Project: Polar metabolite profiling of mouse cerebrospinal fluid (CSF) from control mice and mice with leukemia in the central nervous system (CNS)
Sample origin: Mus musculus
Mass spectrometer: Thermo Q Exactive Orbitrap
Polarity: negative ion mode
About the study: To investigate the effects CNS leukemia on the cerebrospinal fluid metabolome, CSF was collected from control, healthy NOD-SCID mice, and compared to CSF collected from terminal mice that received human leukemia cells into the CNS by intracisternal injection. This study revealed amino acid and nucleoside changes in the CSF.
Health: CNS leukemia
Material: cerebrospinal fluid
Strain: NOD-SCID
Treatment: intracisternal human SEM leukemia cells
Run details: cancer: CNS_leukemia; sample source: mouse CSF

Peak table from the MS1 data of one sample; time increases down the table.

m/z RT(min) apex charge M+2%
287.058 7.56 7.5e5 - -
352.973 7.56 7.0e5 - -
157.051 7.56 5.4e5 - -
181.062 7.56 5.1e5 - -
327.057 7.56 5.0e5 - -
272.078 7.56 4.8e5 - -
263.077 7.56 4.8e5 - -
291.073 7.58 4.9e6 1 -
374.079 7.58 3.7e6 - -
180.067 7.58 2.9e6 - -
155.035 7.58 2.1e6 - -
249.042 7.58 1.5e6 - -
223.046 7.58 1.0e6 - -
265.074 7.58 9.9e5 - -
320.071 7.58 9.8e5 - -
293.065 7.58 8.9e5 - -
555.122 7.58 7.9e5 - -
181.014 7.58 7.8e5 - -
565.112 7.58 7.1e5 - -
345.064 7.58 6.8e5 - -
242.067 7.58 6.1e5 - -
306.084 7.58 5.1e5 - -
139.051 7.58 5.0e5 - -
367.052 7.58 4.8e5 - -
274.025 7.60 5.2e5 - -
185.057 7.61 2.5e6 - -
562.112 7.61 2.1e6 - -
564.111 7.61 1.8e6 - -
233.083 7.61 1.7e6 - -
120.063 7.61 1.5e6 - -
179.056 7.61 1.3e6 - -
297.047 7.61 1.2e6 - -
255.036 7.61 1.1e6 - -
476.086 7.61 9.4e5 1 -
365.073 7.61 8.0e5 - -
226.018 7.61 7.9e5 - -
325.078 7.61 6.4e5 - -
323.079 7.61 6.3e5 - -
249.025 7.61 6.1e5 - -
409.069 7.61 5.8e5 1 -
148.033 7.61 4.8e5 - -
122.025 7.61 4.8e5 - -
234.079 7.63 5.2e6 - -
587.112 7.63 3.0e6 1 -
595.097 7.63 1.5e6 1 12
311.008 7.63 4.9e5 - -
189.021 7.64 4.3e6 - -
406.069 7.64 3.8e6 - -
105.048 7.64 2.2e6 - -
203.037 7.64 1.6e6 - -
234.992 7.64 1.4e6 - -
187.073 7.64 1.2e6 - -
333.064 7.64 1.2e6 - -
188.025 7.64 1.1e6 - -
105.029 7.64 8.5e5 - -
148.994 7.64 7.9e5 - -
285.047 7.64 5.7e5 - -
408.068 7.66 2.0e6 - -
163.061 7.66 1.5e6 - -
105.012 7.66 8.0e5 - -
96.970 7.66 4.8e5 - -
104.991 7.69 2.4e6 - -
138.002 7.69 1.6e6 - -
211.046 7.69 1.4e6 - -
148.062 7.69 1.3e6 - -
108.004 7.69 1.0e6 - -
254.999 7.69 1.0e6 - -
105.031 7.69 9.8e5 - -
186.077 7.69 6.5e5 - -
156.067 7.69 5.4e5 - -
199.991 7.69 5.1e5 - -
105.022 7.72 4.9e6 - -
341.019 7.72 3.0e6 - -
214.036 7.72 2.1e6 - -
423.025 7.72 1.3e6 - -
184.062 7.72 5.3e5 - -
269.031 7.74 1.3e6 - -
330.980 7.74 1.0e6 - -
790.940 7.74 8.2e5 - -
193.072 7.74 8.1e5 - -
484.094 7.74 4.8e5 - -
105.009 7.74 4.8e5 - -
104.990 7.77 2.3e6 - -
166.054 7.77 7.9e5 - -
164.036 7.77 5.1e5 - -
142.051 7.80 1.3e6 - -
234.034 7.80 7.7e5 - -
92.043 7.80 6.8e5 - -
207.030 7.80 6.1e5 - -
593.118 7.80 4.9e5 - -
233.030 7.82 6.3e6 - -
286.920 7.82 1.5e6 - -
228.052 7.82 5.5e5 - -
494.097 7.84 6.0e5 - -
398.058 7.84 4.9e5 - -
105.023 7.85 5.4e6 - -
221.036 7.85 5.1e6 - -
306.064 7.85 3.1e6 - -
219.043 7.85 2.0e6 - -
347.043 7.85 1.4e6 - -
186.041 7.85 1.4e6 - -
294.083 7.85 1.4e6 - -
425.058 7.85 1.1e6 - -
288.918 7.85 7.7e5 - -
486.111 7.85 6.4e5 - -
96.970 7.85 5.8e5 - -
167.035 7.85 5.6e5 - -
387.105 7.85 5.4e5 - -
223.046 7.85 5.3e5 - -
462.107 7.87 4.9e5 - -
131.016 7.88 1.1e6 - -
158.046 7.88 1.0e6 - -
272.089 7.88 7.0e5 - -
503.085 7.88 5.4e5 - -
193.072 7.88 5.4e5 - -
169.014 7.88 5.3e5 - -
195.030 7.88 5.3e5 - -
88.004 7.90 4.9e6 - -
297.009 7.90 1.2e6 - -
377.073 7.90 1.1e6 - -
350.073 7.90 9.1e5 - -
296.063 7.90 9.0e5 - -
120.071 7.90 8.0e5 - -
491.085 7.90 7.3e5 - -
105.026 7.90 7.1e5 - -
273.042 7.90 5.7e5 - -
174.077 7.93 3.4e6 - -
219.021 7.93 2.3e6 - -
449.075 7.93 1.3e6 - -
258.985 7.93 9.4e5 - -
508.076 7.93 8.1e5 - -
218.945 7.93 6.0e5 - -
330.036 7.93 5.3e5 - -
392.065 7.93 5.0e5 - -
304.036 7.95 2.5e6 - -
202.036 7.95 2.4e6 - -
328.036 7.95 1.4e6 - -
305.068 7.95 1.3e6 - -
232.051 7.95 1.1e6 - -
274.025 7.95 9.6e5 - -
232.064 7.95 9.4e5 - -
485.127 7.95 6.7e5 - -
449.058 7.95 6.4e5 - -
275.057 7.95 5.8e5 - -
527.089 7.95 5.6e5 - -
689.028 7.97 1.1e6 1 10
293.068 7.98 6.3e6 - -
329.033 7.98 4.5e6 - -
206.031 7.98 3.5e6 - -
403.061 7.98 2.2e6 1 -
127.999 7.98 1.8e6 - -
274.038 7.98 1.6e6 - -
492.082 7.98 1.5e6 - -
262.057 7.98 1.4e6 - -
98.025 7.98 8.4e5 - -
551.089 7.98 8.1e5 - -
132.019 7.98 7.6e5 - -
292.074 7.98 7.3e5 - -
399.090 7.98 7.0e5 - -
493.101 7.98 6.3e5 - -
157.014 7.98 5.9e5 - -
438.078 7.98 5.8e5 - -
371.044 7.98 5.4e5 - -
481.101 8.00 1.1e6 - -
275.022 8.01 3.3e6 - -
303.052 8.01 2.9e6 - -
170.010 8.01 1.7e6 - -
485.079 8.01 1.6e6 1 -
405.085 8.01 1.2e6 - -
517.065 8.01 9.8e5 - -
626.998 8.01 7.9e5 - -
294.072 8.01 7.6e5 - -
408.096 8.01 7.1e5 - -
382.083 8.01 6.9e5 - -
415.033 8.01 6.9e5 - -
290.033 8.01 6.4e5 - -
617.123 8.01 5.4e5 - -
430.044 8.01 5.2e5 - -
509.079 8.03 5.4e5 - -
191.039 8.03 5.3e6 - -
320.044 8.03 5.3e6 - -
189.052 8.03 2.5e6 - -
247.027 8.03 2.3e6 - -
293.034 8.03 2.2e6 - -
276.053 8.03 1.8e6 - -
319.048 8.03 1.8e6 - -
117.037 8.03 1.4e6 - -
270.008 8.03 1.3e6 - -
436.079 8.03 1.1e6 - -
251.997 8.03 1.1e6 - -
160.062 8.03 1.0e6 - -
335.077 8.03 9.8e5 - -
283.013 8.03 9.7e5 - -
341.975 8.03 8.8e5 - -
278.069 8.03 8.7e5 - -
389.054 8.03 8.4e5 - -
122.976 8.03 7.9e5 - -
287.022 8.03 7.8e5 - -
260.058 8.03 7.8e5 - -
322.059 8.03 7.5e5 - -
205.036 8.03 7.2e5 - -
348.075 8.03 7.0e5 - -
251.047 8.03 6.9e5 - -
422.004 8.03 6.7e5 - -
378.086 8.03 6.4e5 - -
216.052 8.03 6.1e5 - -
276.988 8.03 6.0e5 - -
190.027 8.03 5.9e5 - -
193.008 8.03 5.9e5 - -
524.035 8.03 5.8e5 - -
241.036 8.03 5.6e5 - -
263.022 8.03 5.5e5 - -
366.971 8.03 5.4e5 - -
586.993 8.05 7.9e5 - -
625.952 8.05 4.9e5 - -
204.051 8.06 4.7e6 - -
88.988 8.06 4.5e6 - -
381.079 8.06 4.4e6 - -
437.075 8.06 3.8e6 - -
334.058 8.06 3.4e6 - -
336.075 8.06 3.3e6 - -
325.998 8.06 2.9e6 1 -
263.058 8.06 2.1e6 - -
349.059 8.06 2.0e6 - -
359.044 8.06 1.9e6 - -
218.031 8.06 1.5e6 - -
350.054 8.06 1.4e6 1 -
80.965 8.06 1.4e6 - -
333.063 8.06 1.4e6 - -
390.049 8.06 1.4e6 - -
278.057 8.06 1.3e6 - -
379.070 8.06 1.2e6 - -
229.959 8.06 1.1e6 - -
136.040 8.06 1.1e6 - -
105.025 8.06 1.0e6 - -
321.064 8.06 9.3e5 - -
360.038 8.06 8.7e5 - -
292.036 8.06 8.3e5 - -
132.030 8.06 8.0e5 - -
246.030 8.06 8.0e5 - -
224.003 8.06 7.7e5 - -
391.070 8.06 7.4e5 - -
161.046 8.06 7.1e5 - -
107.999 8.06 7.1e5 - -
464.086 8.06 6.7e5 - -
521.096 8.06 6.7e5 - -
460.901 8.06 6.6e5 - -
522.092 8.06 6.3e5 - -
318.064 8.06 6.1e5 - -
175.025 8.06 6.1e5 - -
290.069 8.06 5.9e5 - -
173.026 8.06 5.8e5 - -
144.067 8.06 5.7e5 - -
348.038 8.06 5.6e5 - -
309.064 8.06 5.5e5 - -
223.065 8.06 5.4e5 - -
317.033 8.06 5.0e5 - -
419.064 8.08 9.3e5 - -
331.048 8.08 9.2e5 - -
311.008 8.08 8.8e5 - -
366.086 8.08 7.6e5 - -
379.052 8.08 6.0e5 - -
339.036 8.08 5.4e5 - -
433.080 8.09 1.5e6 - -
402.992 8.09 1.4e6 - -
377.054 8.09 1.4e6 - -
463.090 8.09 8.8e5 - -
261.043 8.09 8.6e5 - -
475.054 8.09 8.2e5 - -
467.085 8.09 7.6e5 - -
151.997 8.09 7.2e5 - -
337.078 8.09 6.3e5 - -
152.035 8.09 5.9e5 - -
351.074 8.11 4.2e6 1 -
345.027 8.11 8.6e5 - -
350.080 8.11 5.7e5 - -
387.038 8.11 5.4e6 1 -
233.048 8.11 4.9e6 - -
378.049 8.11 3.5e6 - -
495.080 8.11 3.3e6 1 -
361.058 8.11 2.6e6 - -
362.042 8.11 2.2e6 - -
464.073 8.11 1.8e6 - -
327.048 8.11 1.8e6 - -
363.074 8.11 1.7e6 - -
386.042 8.11 1.4e6 - -
138.986 8.11 9.3e5 - -
405.049 8.11 8.5e5 - -
350.042 8.11 7.8e5 - -
381.049 8.11 6.1e5 - -
393.049 8.11 6.0e5 - -
447.060 8.11 5.7e5 - -
364.059 8.11 5.4e5 - -
168.013 8.11 5.2e5 - -
364.070 8.13 3.5e6 1 -
333.028 8.13 3.0e6 - -
421.080 8.13 1.3e6 - -
332.032 8.13 7.0e5 - -
494.083 8.13 7.0e5 - -
332.044 8.14 3.1e6 - -
351.038 8.14 2.4e6 - -
363.057 8.14 1.5e6 - -
153.067 8.14 1.1e6 - -
197.009 8.14 8.0e5 - -
380.065 8.14 7.4e5 - -
435.060 8.14 6.7e5 - -
266.999 8.14 6.2e5 - -
477.070 8.14 6.0e5 - -
132.996 8.14 5.7e5 - -
95.980 8.14 4.9e5 - -
396.971 8.16 1.0e6 - -
255.062 8.16 5.6e5 - -
163.015 8.17 2.2e6 - -
170.994 8.19 1.8e6 - -
192.040 8.19 1.3e6 - -
457.084 8.19 1.1e6 - -
507.081 8.19 1.1e6 - -
356.084 8.19 9.7e5 - -
375.038 8.19 5.8e5 - -
235.065 8.19 4.9e5 - -
234.062 8.22 4.7e6 - -
542.046 8.22 2.0e6 - -
290.057 8.22 2.0e6 - -
247.063 8.22 1.0e6 - -
277.043 8.22 8.9e5 - -
231.032 8.22 7.0e5 - -
130.023 8.22 6.2e5 - -
127.021 8.22 6.1e5 - -
184.025 8.22 6.0e5 - -
397.064 8.22 5.3e5 - -
335.070 8.24 9.6e5 - -
131.035 8.25 2.1e6 - -
372.079 8.25 1.6e6 - -
83.762 8.25 9.1e5 - -
335.207 8.25 8.8e5 - -
103.007 8.25 8.4e5 - -
370.064 8.25 7.6e5 - -
273.073 8.25 5.0e5 - -
352.057 8.26 7.1e5 - -
353.054 8.27 4.1e6 1 -
446.991 8.27 3.8e6 - -
370.017 8.27 1.6e6 1 -
376.050 8.27 1.3e6 - -
156.067 8.27 1.1e6 - -
232.046 8.27 1.0e6 - -
354.068 8.27 8.4e5 - -
334.026 8.27 7.7e5 - -
357.095 8.27 5.5e5 - -
184.062 8.27 5.4e5 - -
104.035 8.27 5.4e5 - -
397.964 8.29 2.5e6 - -
350.976 8.29 2.0e6 - -
426.938 8.29 1.6e6 - -
276.988 8.29 1.0e6 - -
321.986 8.29 7.1e5 - -
260.993 8.29 6.6e5 - -
86.025 8.30 3.7e6 - -
126.020 8.30 3.4e6 - -
353.090 8.30 2.7e6 - -
335.016 8.30 1.4e6 - -
83.014 8.30 1.3e6 - -
157.037 8.30 8.9e5 - -
334.068 8.30 7.7e5 - -
447.993 8.30 7.0e5 - -
586.993 8.30 5.5e5 - -
394.081 8.32 4.2e6 1 -
81.046 8.32 1.8e6 - -
110.025 8.32 1.7e6 - -
173.082 8.32 1.6e6 - -
273.062 8.32 1.2e6 - -
407.084 8.32 9.2e5 - -
320.063 8.32 8.8e5 - -
333.084 8.32 6.6e5 - -
125.036 8.32 6.4e5 - -
73.029 8.32 6.0e5 - -
328.014 8.32 5.9e5 - -
292.076 8.32 5.1e5 - -
224.763 8.32 4.9e5 - -
249.062 8.34 9.8e5 - -
352.094 8.34 6.7e5 - -
181.072 8.35 5.7e6 - -
291.072 8.35 5.3e6 - -
82.030 8.35 5.0e6 - -
163.018 8.35 4.0e6 - -
155.018 8.35 3.7e6 - -
123.056 8.35 2.0e6 - -
162.969 8.35 1.3e6 - -
271.960 8.35 1.1e6 - -
222.765 8.35 8.5e5 - -
163.012 8.35 8.1e5 - -
102.028 8.35 6.1e5 - -
411.069 8.35 5.8e5 - -
255.233 8.35 5.2e5 - -
259.985 8.37 2.2e6 - -
276.988 8.37 9.3e5 - -
558.998 8.37 8.7e5 - -
366.087 8.38 2.1e6 - -
204.088 8.38 1.7e6 - -
174.013 8.38 1.3e6 - -
248.046 8.38 1.2e6 - -
